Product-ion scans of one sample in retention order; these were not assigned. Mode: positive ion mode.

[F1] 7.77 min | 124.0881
83.0611; 0.026
95.0612; 0.035
116.9733; 0.029
124.0874; 1.000

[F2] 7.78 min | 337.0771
100.0760; 0.833
119.0829; 1.000
132.9883; 0.694
167.1146; 0.694
276.2805; 0.833
290.8917; 0.444
331.8670; 0.528
335.1487; 0.583
335.2173; 0.667

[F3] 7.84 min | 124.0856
74.9370; 0.016
83.0590; 0.022
115.9673; 0.054
124.0868; 1.000

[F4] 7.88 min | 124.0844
83.0600; 0.035
100.9494; 0.028
107.0658; 0.025
116.9705; 0.051
124.0873; 1.000

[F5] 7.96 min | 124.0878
123.0929; 0.114
124.0500; 0.035
124.0870; 1.000

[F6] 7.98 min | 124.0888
79.0528; 0.040
83.0607; 0.041
107.0629; 0.081
124.0873; 1.000

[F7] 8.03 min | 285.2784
83.0847; 0.062
85.0888; 0.081
89.0610; 0.151
90.9751; 0.086
101.0586; 0.059
111.0793; 0.118
135.1185; 0.078
178.1646; 0.073
186.1511; 0.065
215.1980; 0.062
219.1567; 0.065
224.1058; 0.081
230.9058; 0.089
242.1383; 0.075
247.2401; 0.070
248.0783; 0.086
248.1987; 0.065
262.8910; 0.091
266.2623; 0.070
279.8983; 0.091
281.9074; 0.083
285.2756; 1.000

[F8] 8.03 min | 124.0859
83.0624; 0.023
97.0728; 0.026
124.0868; 1.000

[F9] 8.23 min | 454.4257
85.1032; 0.078
99.1157; 0.035
121.1029; 0.056
138.1268; 0.113
166.1232; 0.087
184.1340; 0.368
185.1399; 0.059
187.1334; 0.043
195.0710; 0.035
268.3008; 0.048
270.3138; 0.212
271.3203; 0.051
291.8993; 0.043
392.1224; 0.036
408.4155; 0.149
413.2852; 0.065
435.8789; 0.043
436.4148; 1.000
437.4200; 0.204
438.4140; 0.048
439.4128; 0.061
454.4304; 0.539

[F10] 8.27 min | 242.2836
85.1044; 1.000
184.8763; 0.415

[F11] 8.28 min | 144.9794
86.0627; 0.058
104.0458; 0.153
117.9808; 0.055
118.9684; 0.052
121.9661; 1.000
123.9620; 0.066
131.9621; 0.156

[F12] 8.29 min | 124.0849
80.0481; 0.022
124.0865; 1.000

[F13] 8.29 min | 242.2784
86.1039; 0.947
115.9642; 1.000

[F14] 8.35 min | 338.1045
81.0716; 0.333
97.1012; 1.000
114.0898; 0.403
116.9853; 0.320
131.0716; 0.333
158.9624; 0.292
163.1477; 0.320
204.9908; 0.278
234.1510; 0.278
321.3071; 0.625
322.3209; 0.347
336.1351; 0.264

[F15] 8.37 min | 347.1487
103.0529; 0.073
111.0432; 0.104
131.0498; 1.000
131.0861; 0.073
132.0436; 0.160
236.0170; 0.090
241.0722; 0.056
268.1440; 0.053
269.0245; 0.087
307.1597; 0.059
344.6783; 0.053
347.1458; 0.120

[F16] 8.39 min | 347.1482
85.0647; 0.027
103.0520; 0.032
111.0452; 0.184
112.0469; 0.038
131.0495; 1.000
131.1573; 0.037
132.0521; 0.059
151.1010; 0.032
165.0550; 0.031
241.0469; 0.038
241.0735; 0.037
242.0621; 0.038
242.0871; 0.027
277.1325; 0.032
329.2325; 0.029
345.1755; 0.032
347.1485; 0.125

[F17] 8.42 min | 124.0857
84.0435; 0.012
107.0573; 0.012
115.9511; 0.009
124.0875; 1.000

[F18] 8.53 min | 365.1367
80.9450; 0.070
154.0822; 0.094
158.9611; 0.084
167.0329; 0.057
167.0681; 0.064
174.0237; 0.060
177.1667; 0.067
184.8860; 0.184
226.9477; 0.201
249.1331; 0.074
250.8844; 0.100
297.1330; 0.077
307.1516; 0.064
319.1444; 0.077
325.1320; 0.060
331.6968; 0.094
365.1363; 1.000

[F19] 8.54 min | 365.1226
117.0708; 0.350
159.9673; 0.237
167.0647; 0.250
184.8898; 1.000
185.8922; 0.200
226.8773; 0.213
226.9415; 0.213
238.8862; 0.275
244.8665; 0.325
252.8744; 0.263
257.9734; 0.312
280.1008; 0.300
324.1243; 0.363
363.2139; 0.275
363.2700; 0.263

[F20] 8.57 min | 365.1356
119.0866; 0.062
132.0513; 0.046
184.8885; 0.048
195.1242; 0.067
214.8711; 0.072
227.9501; 0.101
296.8874; 0.065
306.1261; 0.062
337.8892; 0.048
363.1750; 0.149
363.2330; 0.117
365.1390; 1.000

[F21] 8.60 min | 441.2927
120.9831; 0.077
134.9995; 0.087
147.0424; 0.122
162.8966; 0.070
172.0099; 0.083
175.1356; 0.080
177.0549; 0.096
179.1057; 0.119
190.8688; 0.122
230.1168; 0.093
259.0709; 0.103
271.1902; 0.058
291.8061; 0.064
320.1861; 0.067
347.7930; 0.077
378.8252; 0.090
421.3141; 0.051
441.2964; 1.000

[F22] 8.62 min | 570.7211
101.0964; 0.085
131.0517; 0.117
162.9076; 0.078
186.1256; 0.121
200.9536; 0.082
215.1315; 0.110
265.0165; 0.096
299.3048; 0.078
300.2917; 0.245
332.1061; 0.082
385.7702; 0.082
400.2027; 0.121
429.2821; 0.082
444.9984; 0.089
496.2514; 0.092
554.5657; 0.191
560.1285; 0.110
561.4733; 0.110
568.2762; 0.099
568.3760; 0.103
568.5619; 0.294
570.7184; 1.000

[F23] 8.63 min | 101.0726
100.0773; 0.089
100.1106; 0.123
101.0706; 1.000

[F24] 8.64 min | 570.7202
90.9771; 0.052
108.0883; 0.056
145.9010; 0.058
149.0987; 0.054
226.9483; 0.124
233.1677; 0.086
283.2755; 0.054
284.2982; 0.054
300.2905; 0.063
313.1933; 0.043
329.1880; 0.049
336.9328; 0.050
345.7640; 0.052
401.7403; 0.052
437.9619; 0.056
516.8429; 0.054
564.0662; 0.049
567.4573; 0.049
568.4351; 0.050
568.5667; 0.180
569.2106; 0.052
570.7163; 1.000

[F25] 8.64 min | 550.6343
80.9490; 0.052
118.0698; 0.039
137.1291; 0.046
175.1313; 0.068
210.8560; 0.043
239.0929; 0.038
257.1317; 0.038
267.7823; 0.040
268.7361; 0.042
268.7769; 0.030
298.3471; 0.062
316.1991; 0.030
321.2011; 0.030
323.2600; 0.036
326.3007; 0.034
352.8068; 0.039
399.1057; 0.028
472.8559; 0.040
490.1835; 0.035
525.3398; 0.047
548.6346; 0.043
550.6312; 1.000

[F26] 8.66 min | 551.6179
145.0703; 0.090
147.0170; 0.094
152.1336; 0.098
175.1358; 0.103
184.8880; 0.154
194.9014; 0.141
212.0467; 0.162
213.0013; 0.111
223.8841; 0.111
225.0466; 0.094
233.1783; 0.128
291.2151; 0.145
296.3369; 0.094
298.3463; 1.000
299.3548; 0.124
332.8371; 0.115
344.1854; 0.111
381.3302; 0.098
390.9923; 0.094
446.7221; 0.107
535.4206; 0.111
549.4520; 0.145

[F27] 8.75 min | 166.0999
85.0411; 0.075
124.0876; 0.662
125.0804; 0.098
126.0652; 0.073
137.1050; 0.053
139.0981; 0.078
147.0947; 0.084
148.0714; 0.064
148.0922; 0.067
166.0983; 1.000

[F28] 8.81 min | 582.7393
81.0315; 0.400
107.9738; 0.446
115.0756; 0.754
116.0797; 0.539
117.0898; 0.708
151.0337; 0.477
184.8886; 0.385
215.1469; 0.415
216.9310; 0.369
273.1896; 1.000
279.2347; 0.461
299.2731; 0.600
312.8788; 0.554
326.3094; 0.492
331.9470; 0.369
353.7941; 0.385
388.8532; 0.385
389.2578; 0.415
446.7057; 0.385
539.6539; 0.461
546.5708; 0.400
564.5779; 0.708

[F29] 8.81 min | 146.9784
119.9772; 0.067
122.9683; 0.024
123.9644; 1.000
124.9687; 0.038
125.9347; 0.025
130.0832; 0.025
133.9603; 0.163
146.9796; 0.240

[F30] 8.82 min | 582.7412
90.9776; 0.538
117.0909; 1.000
175.1322; 0.638
179.1507; 0.325
184.8901; 0.400
209.8095; 0.450
219.8209; 0.400
233.1717; 0.325
244.1675; 0.550
254.8285; 0.413
256.9385; 0.350
263.2399; 0.337
265.1765; 0.413
266.2779; 0.387
313.3185; 0.325
376.9320; 0.325
389.0456; 0.438
439.3310; 0.450
444.1245; 0.363
448.3722; 0.550
491.7569; 0.350
564.5818; 0.350

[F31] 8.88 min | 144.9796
80.9415; 0.019
121.9087; 0.018
121.9396; 0.014
121.9665; 1.000
122.9699; 0.013
123.9681; 0.013
131.9612; 0.104
144.9823; 0.322

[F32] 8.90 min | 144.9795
104.0470; 0.029
117.9573; 0.011
121.9660; 1.000
123.9491; 0.012
126.1283; 0.012
131.9615; 0.103
133.9582; 0.016
135.9670; 0.012
142.9871; 0.013
144.9813; 0.208

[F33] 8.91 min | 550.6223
90.9800; 0.160
101.0705; 0.171
107.9634; 0.187
109.0986; 0.166
191.9090; 0.182
226.9545; 0.134
242.9453; 0.118
273.8364; 0.123
286.2288; 0.171
298.3468; 1.000
299.3478; 0.337
313.1216; 0.123
382.1051; 0.118
389.4293; 0.160
415.9882; 0.123
432.9334; 0.118
434.8001; 0.128
444.7001; 0.134
446.1019; 0.128
480.7247; 0.160
499.3690; 0.118
535.0785; 0.144

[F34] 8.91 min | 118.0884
76.9341; 0.048
100.1067; 0.027
103.0719; 0.033
118.0861; 1.000

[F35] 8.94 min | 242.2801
80.9487; 0.436
90.9767; 0.436
102.0821; 0.487
164.1507; 0.462
184.8902; 1.000
216.1247; 0.615
223.1658; 0.410

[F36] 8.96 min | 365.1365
90.9771; 0.101
133.9930; 0.045
142.9419; 0.043
158.9565; 0.054
159.1158; 0.048
161.1347; 0.033
184.8854; 0.066
201.1145; 0.064
226.9525; 0.048
250.8696; 0.045
252.8722; 0.041
283.2397; 0.041
296.2549; 0.035
320.8648; 0.066
363.2128; 0.056
365.1364; 1.000

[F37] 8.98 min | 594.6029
107.0856; 0.033
117.0911; 0.076
137.1350; 0.036
224.2395; 0.064
225.2412; 0.060
236.2369; 0.925
237.2422; 0.162
238.2405; 0.046
245.2264; 0.068
252.2684; 0.104
254.2470; 0.072
263.2323; 0.041
264.2692; 0.715
265.2749; 0.072
282.2814; 0.201
283.2796; 0.035
340.3542; 0.038
558.5611; 0.163
559.5643; 0.042
576.5692; 1.000
577.5760; 0.455
578.5849; 0.072

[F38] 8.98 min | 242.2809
85.1009; 0.567
86.0969; 1.000
182.9007; 0.541

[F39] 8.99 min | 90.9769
88.0070; 1.000

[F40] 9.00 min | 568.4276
82.9416; 0.040
184.8871; 0.045
190.0216; 0.038
205.1546; 0.063
226.9523; 0.051
232.1723; 0.038
259.2037; 0.049
281.2960; 0.219
282.2788; 0.955
283.2837; 0.113
284.2849; 0.057
299.3038; 0.133
300.2965; 0.083
309.3253; 0.227
310.3114; 0.609
311.3086; 0.148
327.3330; 0.226
328.3407; 0.061
352.7983; 0.075
498.9839; 0.040
565.5686; 1.000
566.5685; 0.709

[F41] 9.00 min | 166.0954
81.0427; 0.048
84.0564; 0.075
88.0738; 0.085
107.0101; 0.133
120.0810; 0.058
123.0893; 0.063
124.0874; 1.000
124.1139; 0.068
125.0715; 0.105
125.0942; 0.078
148.0977; 0.070
166.0992; 0.842

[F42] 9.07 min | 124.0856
79.0547; 0.005
115.9634; 0.008
124.0870; 1.000

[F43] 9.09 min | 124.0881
82.0683; 0.008
83.0609; 0.036
84.0569; 0.008
95.0484; 0.008
103.9582; 0.013
107.0594; 0.010
124.0867; 1.000

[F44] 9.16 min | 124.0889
83.0628; 0.035
116.9679; 0.008
124.0870; 1.000

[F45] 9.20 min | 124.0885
109.0631; 0.013
124.0868; 1.000

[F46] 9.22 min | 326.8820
90.9763; 1.000
115.9491; 0.063
115.9695; 0.080
156.9499; 0.082
158.9628; 0.217
159.9685; 0.066
176.9482; 0.104
183.0633; 0.060
184.8633; 0.071
192.8759; 0.063
201.0427; 0.099
215.8937; 0.069
219.8939; 0.096
222.8594; 0.082
243.8691; 0.080
246.9044; 0.082
251.9034; 0.085
255.1245; 0.066
261.8951; 0.140
264.8999; 0.063
279.9071; 0.077
286.9142; 0.071

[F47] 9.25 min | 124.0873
83.0632; 0.006
124.0871; 1.000

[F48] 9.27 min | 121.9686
80.9386; 0.059
95.0444; 0.086
103.9560; 0.059
108.9359; 0.071
121.9669; 1.000

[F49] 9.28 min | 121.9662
83.0609; 0.083
121.9665; 1.000

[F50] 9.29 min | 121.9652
81.0426; 0.055
121.9663; 1.000

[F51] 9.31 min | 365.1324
80.9453; 0.058
90.9781; 0.345
158.9664; 0.345
184.8931; 0.073
196.8584; 0.053
207.0822; 0.050
226.9477; 0.108
227.9367; 0.094
252.8735; 0.155
282.9391; 0.070
291.1378; 0.061
307.1385; 0.056
307.2832; 0.082
365.1350; 1.000

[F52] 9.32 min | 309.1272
82.9510; 0.060
91.9799; 0.039
172.9762; 0.043
199.1648; 0.053
231.8668; 0.043
242.8468; 0.043
270.2769; 0.076
309.1292; 1.000

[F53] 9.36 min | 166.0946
107.0665; 0.086
123.0911; 0.067
124.0885; 0.855
125.0847; 0.158
148.0871; 0.166
166.0977; 1.000

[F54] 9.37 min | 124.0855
83.0590; 0.025
124.0864; 1.000

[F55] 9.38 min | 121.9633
120.9639; 0.042
121.9663; 1.000
122.0736; 0.054
122.0983; 0.110
122.1426; 0.095

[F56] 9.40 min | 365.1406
83.0847; 0.236
90.9782; 1.000
109.1008; 0.300
129.9875; 0.173
158.9628; 0.409
170.0260; 0.236
184.8904; 0.309
196.8598; 0.182
205.1142; 0.191
226.9509; 0.564
252.8190; 0.182
299.0070; 0.164
306.2034; 0.218
360.3678; 0.191
363.2182; 0.209
363.2528; 0.164

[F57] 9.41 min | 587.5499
156.9898; 0.029
166.0095; 0.026
215.1600; 0.025
216.9245; 0.033
226.9442; 0.026
248.8594; 0.055
282.3416; 0.025
283.2775; 0.026
289.1689; 0.028
295.1606; 0.040
312.3180; 0.027
352.8068; 0.024
353.1710; 0.025
446.6845; 0.027
460.9319; 0.032
584.0852; 0.043
584.4139; 0.059
584.7321; 0.024
585.4227; 0.030
585.4986; 0.030
586.0409; 0.071
587.5480; 1.000

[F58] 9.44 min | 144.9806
84.9604; 0.011
116.9715; 0.012
117.9803; 0.022
118.9682; 0.010
121.8351; 0.017
121.9663; 1.000
123.9636; 0.021
125.9719; 0.012
131.9610; 0.145
144.9809; 0.272

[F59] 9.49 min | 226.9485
90.9771; 1.000
125.9726; 0.052
143.9581; 0.030
158.9652; 0.339
159.9761; 0.039
161.9720; 0.068
163.9732; 0.030
179.9736; 0.050
186.9777; 0.037
202.9695; 0.059

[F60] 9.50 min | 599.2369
82.9428; 0.177
115.0816; 0.281
117.9618; 0.344
179.9018; 0.312
184.8855; 1.000
197.1190; 0.229
205.0853; 0.219
214.1667; 0.250
226.9544; 0.667
232.9178; 0.385
248.9152; 0.406
258.9237; 0.198
271.1606; 0.188
313.2019; 0.292
331.9460; 0.188
429.2694; 0.198
484.8364; 0.208
549.2630; 0.302
550.2239; 0.188
596.3857; 0.479
597.3983; 0.469
599.2443; 0.219

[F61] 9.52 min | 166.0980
82.0274; 0.089
121.0742; 0.064
124.0851; 1.000
125.0698; 0.050
147.9828; 0.055
148.0829; 0.050
166.0990; 0.817

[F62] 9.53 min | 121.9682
94.0631; 0.053
96.0774; 0.053
106.9352; 0.053
121.9662; 1.000

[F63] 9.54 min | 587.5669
95.0863; 0.186
158.9740; 0.230
184.8860; 0.336
190.8974; 0.186
195.9755; 0.212
226.9524; 0.531
228.9119; 0.230
251.1647; 0.195
263.2330; 0.257
277.9395; 0.195
284.8181; 0.195
287.8273; 0.221
315.0312; 0.195
325.1670; 0.504
396.8889; 0.301
416.7650; 0.195
475.3342; 0.248
565.5174; 0.221
584.0629; 0.734
584.3970; 1.000
584.6682; 0.230
585.0614; 0.319

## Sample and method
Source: Homo sapiens
Instrument: impact
Method: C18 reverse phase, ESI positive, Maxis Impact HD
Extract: ethanol-water (9:1)
Time: day 24
Clinical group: healthy
Material: feces
Dataset: Malawi Legume Study
